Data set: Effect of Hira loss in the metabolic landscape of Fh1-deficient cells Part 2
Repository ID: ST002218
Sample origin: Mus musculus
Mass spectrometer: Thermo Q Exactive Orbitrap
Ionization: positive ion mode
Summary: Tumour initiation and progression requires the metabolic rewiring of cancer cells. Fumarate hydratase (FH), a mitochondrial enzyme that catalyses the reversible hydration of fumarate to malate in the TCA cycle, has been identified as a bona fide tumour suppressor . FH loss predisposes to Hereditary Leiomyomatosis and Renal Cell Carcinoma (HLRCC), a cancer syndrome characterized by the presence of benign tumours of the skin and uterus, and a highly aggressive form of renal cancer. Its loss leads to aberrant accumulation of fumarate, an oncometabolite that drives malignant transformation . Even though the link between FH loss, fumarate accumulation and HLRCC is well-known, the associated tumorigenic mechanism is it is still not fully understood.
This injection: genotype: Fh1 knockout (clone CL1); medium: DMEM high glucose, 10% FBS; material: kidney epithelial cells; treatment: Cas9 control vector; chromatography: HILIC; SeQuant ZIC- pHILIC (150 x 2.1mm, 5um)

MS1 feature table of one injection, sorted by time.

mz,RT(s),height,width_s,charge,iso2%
228.123,606,2.0e5,13,-,-
99.055,606,1.8e5,9,-,-
193.134,606,1.6e5,11,-,-
117.091,606,1.4e5,8,-,-
156.129,606,1.2e5,13,-,-
210.170,606,1.2e5,10,-,-
212.087,607,7.8e5,11,-,-
212.178,607,2.4e5,15,-,-
157.097,607,2.3e5,16,-,-
332.185,607,2.0e5,20,-,-
212.112,607,1.7e5,11,-,-
339.621,607,1.7e5,9,-,-
389.104,607,1.7e5,6,-,-
275.103,607,1.6e5,14,-,-
237.169,607,1.4e5,11,-,-
115.075,607,1.3e5,8,-,-
554.184,607,1.2e5,6,-,-
200.041,607,1.2e5,6,-,-
244.118,607,1.1e5,14,-,-
158.081,608,3.9e5,18,-,-
298.096,608,2.6e5,20,-,-
212.010,608,2.5e5,19,-,-
236.073,608,2.4e5,18,-,-
163.054,608,2.3e5,6,-,-
216.066,608,2.0e5,11,-,-
325.127,608,1.5e5,6,-,-
142.086,608,1.4e5,11,-,-
254.994,608,1.2e5,8,-,-
103.131,608,1.2e5,20,-,-
406.222,608,1.1e5,9,-,-
288.225,608,1.1e5,9,-,-
250.051,609,7.8e5,19,-,-
656.252,609,4.2e5,10,1,-
189.123,609,2.5e5,11,-,-
111.066,609,2.3e5,18,-,-
151.096,609,2.1e5,18,-,-
365.206,609,2.0e5,18,-,-
195.122,609,2.0e5,23,-,-
160.097,609,1.8e5,15,-,-
401.195,609,1.8e5,14,-,-
